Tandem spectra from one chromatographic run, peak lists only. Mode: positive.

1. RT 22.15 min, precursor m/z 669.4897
strong (>30%): 669.4899
weak (<5%): 667.4135 667.4910 667.7439

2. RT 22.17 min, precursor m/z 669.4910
strong (>30%): 669.4906
weak (<5%): 667.4887

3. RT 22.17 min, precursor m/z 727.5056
strong (>30%): 727.5065
weak (<5%): 81.0316 115.1115 173.1536

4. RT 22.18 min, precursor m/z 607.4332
strong (>30%): 607.4315
medium (5-30%): 530.3243 538.3185 605.3965 605.4216 605.8866
weak (<5%): 433.3431

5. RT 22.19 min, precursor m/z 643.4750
strong (>30%): 643.4748
medium (5-30%): 641.4208
weak (<5%): 640.9185 641.4954 641.9225

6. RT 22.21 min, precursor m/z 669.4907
strong (>30%): 669.4906
medium (5-30%): 667.4882

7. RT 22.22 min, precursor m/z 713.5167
strong (>30%): 713.5169
weak (<5%): 711.4500

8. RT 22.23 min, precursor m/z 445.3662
strong (>30%): 443.3344 445.3650
medium (5-30%): 149.0235 165.0914

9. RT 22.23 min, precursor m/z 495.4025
strong (>30%): 495.4024
medium (5-30%): 226.9515
weak (<5%): 90.9769 158.9646

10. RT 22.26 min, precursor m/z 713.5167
strong (>30%): 713.5172
weak (<5%): 712.4554 713.4633 713.9630

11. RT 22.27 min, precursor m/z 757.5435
strong (>30%): 757.5435
weak (<5%): 755.5373 756.0182

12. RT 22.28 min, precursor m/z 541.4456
strong (>30%): 541.4437
weak (<5%): 539.3456

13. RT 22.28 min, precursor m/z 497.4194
strong (>30%): 497.4180
medium (5-30%): 90.9770 158.9641 226.9521 495.4030
weak (<5%): 495.3193

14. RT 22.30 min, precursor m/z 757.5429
strong (>30%): 757.5423
weak (<5%): 226.9520 755.4637

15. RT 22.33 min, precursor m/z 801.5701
strong (>30%): 801.5695
weak (<5%): 226.9522 731.5289 732.5342 799.5712

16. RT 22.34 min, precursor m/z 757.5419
strong (>30%): 757.5400
weak (<5%): 226.9514

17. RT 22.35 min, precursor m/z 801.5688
strong (>30%): 801.5698
weak (<5%): 226.9525 657.4168 731.5261 732.5301

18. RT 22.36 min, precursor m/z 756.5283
strong (>30%): 756.5283
weak (<5%): 115.1113 173.1537

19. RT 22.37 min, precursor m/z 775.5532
strong (>30%): 775.5539
weak (<5%): 463.2517

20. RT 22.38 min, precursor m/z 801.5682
strong (>30%): 801.5701
weak (<5%): 226.9514 731.5269 799.5792

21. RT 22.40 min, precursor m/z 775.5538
strong (>30%): 775.5538
weak (<5%): 774.5116

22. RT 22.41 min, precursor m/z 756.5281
strong (>30%): 756.5281
weak (<5%): 81.0311 115.1122 173.1538 213.1104 214.1560 231.1966 754.5518

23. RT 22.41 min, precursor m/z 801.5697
strong (>30%): 801.5696
weak (<5%): 226.9515 799.5758

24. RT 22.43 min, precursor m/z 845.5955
strong (>30%): 845.5953
medium (5-30%): 775.5526
weak (<5%): 226.9517 233.0760 643.4297 644.4347 776.5552 779.4080 843.1492

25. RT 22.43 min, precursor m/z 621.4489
strong (>30%): 621.4477
medium (5-30%): 619.4183 619.4366
weak (<5%): 211.0950 227.9259 588.3937 619.9111

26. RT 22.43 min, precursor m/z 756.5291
strong (>30%): 756.5287
weak (<5%): 115.1121 117.0910 173.1541 185.1349 226.9510 499.3108 754.5524

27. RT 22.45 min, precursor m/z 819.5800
strong (>30%): 819.5800
weak (<5%): 507.2789

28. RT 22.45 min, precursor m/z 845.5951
strong (>30%): 845.5963
weak (<5%): 226.9515 233.0765 643.4329 775.5542 776.5544 779.4052 843.1516 843.5994

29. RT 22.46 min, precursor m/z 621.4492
strong (>30%): 621.4482
medium (5-30%): 619.4385 619.9103
weak (<5%): 211.0941 433.3455

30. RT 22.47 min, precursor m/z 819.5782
strong (>30%): 819.5789
weak (<5%): 507.2765

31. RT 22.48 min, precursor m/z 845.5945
strong (>30%): 845.5947
weak (<5%): 233.0763 507.2754 643.4302 775.5558

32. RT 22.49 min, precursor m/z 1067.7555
strong (>30%): 1067.7559
medium (5-30%): 1065.7388
weak (<5%): 309.2776 771.5204 785.5001 843.5415

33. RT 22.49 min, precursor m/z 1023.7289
strong (>30%): 1023.7296
medium (5-30%): 1021.7151
weak (<5%): 309.2787 310.2841 727.4939 799.5146 1021.6495

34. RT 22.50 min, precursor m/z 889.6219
strong (>30%): 889.6219
medium (5-30%): 819.5793 820.5826
weak (<5%): 226.9517 821.5850 887.6251

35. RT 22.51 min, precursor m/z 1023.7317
strong (>30%): 1023.7288
medium (5-30%): 1021.7127
weak (<5%): 309.2794 727.4933 799.5169

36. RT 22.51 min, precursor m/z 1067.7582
strong (>30%): 1067.7570
medium (5-30%): 1065.7417
weak (<5%): 309.2782 372.2758 771.5225 772.5269 785.5012 843.5459

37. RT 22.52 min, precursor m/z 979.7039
strong (>30%): 979.7036
medium (5-30%): 977.6876
weak (<5%): 309.2793 755.4872 977.1118

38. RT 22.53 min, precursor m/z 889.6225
strong (>30%): 889.6224
medium (5-30%): 819.5807
weak (<5%): 226.9515 551.3033 820.5827 887.6309

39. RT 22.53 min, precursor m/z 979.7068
strong (>30%): 979.7031
medium (5-30%): 977.6879
weak (<5%): 309.2798 755.4862 977.1055

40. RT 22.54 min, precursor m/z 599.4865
strong (>30%): 599.4854
medium (5-30%): 597.3979
weak (<5%): 597.9006

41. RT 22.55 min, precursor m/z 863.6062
strong (>30%): 863.6064
weak (<5%): 551.3043

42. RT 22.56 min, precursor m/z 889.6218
strong (>30%): 889.6229
weak (<5%): 551.3028 819.5837 820.5842 887.6335

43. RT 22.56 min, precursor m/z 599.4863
strong (>30%): 599.4853
medium (5-30%): 597.3995 597.8968

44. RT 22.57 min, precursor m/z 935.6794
strong (>30%): 935.6786
medium (5-30%): 865.6148 933.6531
weak (<5%): 309.2780

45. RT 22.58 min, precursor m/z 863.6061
strong (>30%): 863.6075
weak (<5%): 551.3045

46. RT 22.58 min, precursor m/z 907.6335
strong (>30%): 907.6331
medium (5-30%): 905.5928
weak (<5%): 595.3328

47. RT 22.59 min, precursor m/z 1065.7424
strong (>30%): 1065.7418
weak (<5%): 309.2781 310.2840 771.5206 772.5207 783.4858 843.5423 844.5465 1063.7334

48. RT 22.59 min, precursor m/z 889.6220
strong (>30%): 889.6237
weak (<5%): 309.2788 551.3041 887.6343

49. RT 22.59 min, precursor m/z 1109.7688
strong (>30%): 1109.7678
medium (5-30%): 815.5493
weak (<5%): 309.2800 827.5139 828.5146 887.5750 888.5758

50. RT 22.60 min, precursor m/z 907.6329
strong (>30%): 907.6335
weak (<5%): 309.2774 595.3284 905.0735 905.5942

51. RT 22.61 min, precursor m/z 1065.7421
strong (>30%): 1065.7423
weak (<5%): 309.2789 771.5236 772.5251 843.5442 844.5440 857.5601 1062.7321 1063.7369

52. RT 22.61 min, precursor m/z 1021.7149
strong (>30%): 1021.7158
weak (<5%): 199.1688 309.2791 727.4986 799.5190 800.5204 1018.7081 1019.7112

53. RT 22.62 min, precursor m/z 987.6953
strong (>30%): 987.6951
weak (<5%): 283.2637 705.4405

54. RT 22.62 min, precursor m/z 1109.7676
strong (>30%): 1109.7678
weak (<5%): 309.2788 815.5502 816.5492 827.5170 828.5142 887.5696

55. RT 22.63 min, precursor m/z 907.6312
strong (>30%): 907.6318
weak (<5%): 595.3298 596.3329 905.5895

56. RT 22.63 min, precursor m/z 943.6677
strong (>30%): 943.6682
weak (<5%): 661.4135 809.6660

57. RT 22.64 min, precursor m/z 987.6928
strong (>30%): 987.6945
weak (<5%): 705.4380

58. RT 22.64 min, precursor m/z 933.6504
strong (>30%): 933.6529
medium (5-30%): 863.6066
weak (<5%): 199.1691 595.3291 864.6064 931.6544

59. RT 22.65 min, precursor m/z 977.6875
strong (>30%): 977.6888
medium (5-30%): 907.6320 908.6346
weak (<5%): 199.1696 309.2800 310.2832 683.4700 755.4924 909.6405 975.6890

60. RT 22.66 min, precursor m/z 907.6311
strong (>30%): 907.6326
weak (<5%): 595.3295 905.5945

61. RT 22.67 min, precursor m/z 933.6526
strong (>30%): 933.6542
weak (<5%): 309.2793 595.3309 711.4649 863.6082 864.6081 865.6137

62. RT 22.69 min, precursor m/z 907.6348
strong (>30%): 907.6337
weak (<5%): 595.3290

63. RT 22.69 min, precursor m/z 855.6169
strong (>30%): 855.6163
weak (<5%): 339.3266

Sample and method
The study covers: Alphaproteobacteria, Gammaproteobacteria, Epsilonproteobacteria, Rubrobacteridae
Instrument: maXis
Preparation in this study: Cultures (100 mL, mostly ASW/HD 1:10) grown 3-5 days; biomass extracted with acetone, reconstituted in acetonitrile; UPLC C18 column, positive ESI, Bruker maXis HD QToF, data-dependent MS/MS.
Sample: extract: acetone extract of biomass; material: bacterial cells; method: C18 reversed phase, positive ESI, maXis QToF
Dataset: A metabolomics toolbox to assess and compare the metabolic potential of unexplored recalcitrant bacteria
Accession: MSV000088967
